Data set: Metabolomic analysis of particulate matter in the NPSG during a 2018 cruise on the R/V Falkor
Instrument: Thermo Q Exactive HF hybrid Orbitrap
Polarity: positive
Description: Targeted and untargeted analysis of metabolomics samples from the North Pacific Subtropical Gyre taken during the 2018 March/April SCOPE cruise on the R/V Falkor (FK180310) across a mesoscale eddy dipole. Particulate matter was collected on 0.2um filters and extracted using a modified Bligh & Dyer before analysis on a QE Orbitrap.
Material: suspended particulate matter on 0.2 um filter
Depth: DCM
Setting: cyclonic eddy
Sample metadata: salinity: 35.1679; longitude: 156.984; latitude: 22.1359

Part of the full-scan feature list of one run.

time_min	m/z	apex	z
16.51	62.982	6.8e5	-
16.51	120.972	3.7e5	-
16.80	175.119	4.9e5	1
16.92	180.044	8.0e5	1
17.23	151.035	5.3e5	-
17.25	197.008	7.4e5	1
17.41	155.982	3.3e5	1
17.68	139.018	4.2e6	-
17.69	141.051	3.6e6	1
18.37	128.954	1.1e6	-
18.38	74.097	3.2e6	-
19.09	97.992	2.5e6	-
19.09	100.025	8.0e5	-
19.09	82.014	7.2e5	-
19.09	143.048	5.2e5	-
20.12	96.958	4.7e5	-
20.12	122.970	3.2e5	-
20.13	163.033	5.4e5	-
20.13	124.004	3.5e5	-
20.15	122.006	2.4e6	-
20.15	137.984	6.6e5	-
20.16	120.972	2.7e6	1
20.16	203.956	5.8e5	-
20.21	122.970	3.8e5	-
20.21	72.081	3.5e5	-
20.22	162.929	8.8e5	-
20.22	214.090	5.5e5	-
20.22	114.092	3.9e5	-
20.24	202.922	1.8e6	-
20.24	272.970	5.5e5	-
20.27	161.999	4.4e5	-
20.27	136.950	4.1e5	-
20.31	186.944	5.6e6	1
20.31	268.893	1.3e6	-
20.36	292.908	4.2e6	1
20.36	226.936	3.6e6	1
20.36	188.942	8.0e5	-
20.37	252.916	8.4e5	1
20.37	414.850	3.2e5	-
20.40	358.880	2.8e6	1
20.40	398.872	1.5e6	-
20.40	374.857	6.6e5	-
20.40	294.905	6.1e5	-
20.40	424.851	4.3e5	-
20.42	332.901	6.0e5	-
20.42	228.934	5.6e5	-
20.45	62.061	1.9e6	-
20.48	308.886	7.9e5	-
20.51	530.815	7.4e5	-
20.60	465.846	3.5e5	-
20.63	570.810	7.4e5	-
20.67	464.844	1.8e6	-
20.70	74.097	1.4e6	-
20.70	97.992	3.7e5	-
20.72	120.972	1.5e6	-
20.73	62.061	1.6e6	-
20.73	83.061	1.3e6	-
20.73	105.043	1.2e6	-
20.79	60.045	2.1e6	-
20.81	118.086	1.2e6	-
20.97	676.774	3.2e5	-
21.06	184.920	9.4e5	-
21.06	418.857	5.0e5	-
21.12	250.892	2.5e6	-
21.12	564.839	5.1e5	-
21.12	693.816	3.4e5	-
21.13	144.927	5.5e6	-
21.13	169.980	1.3e6	-
21.13	129.333	3.9e5	-
21.15	290.884	2.3e6	-
21.15	128.576	4.0e5	-
21.19	169.949	6.9e5	-
21.19	408.869	4.0e5	-
21.21	396.849	1.0e6	-
21.21	623.829	9.2e5	-
21.21	462.820	7.0e5	-
21.21	833.784	6.6e5	-
21.21	724.816	4.1e5	-
21.21	572.851	3.3e5	-
21.21	816.785	3.2e5	-
21.24	312.892	4.5e5	-
21.24	728.822	3.5e5	-
21.25	105.043	1.8e6	-
21.25	502.838	4.7e5	-
21.25	626.839	3.3e5	-
21.27	667.793	5.1e5	-
21.27	382.904	4.8e5	-
21.28	779.834	5.7e5	1
21.28	146.925	4.6e5	-
21.28	502.814	4.5e5	-
21.28	682.825	3.7e5	-
21.28	519.838	3.4e5	-
21.30	402.882	1.6e7	-
21.30	424.864	1.1e7	-
21.30	358.893	2.6e6	-
21.30	356.856	1.2e6	-
21.30	804.758	1.2e6	-
21.30	873.804	1.1e6	-
21.30	447.850	8.4e5	-
21.30	398.885	5.9e5	-
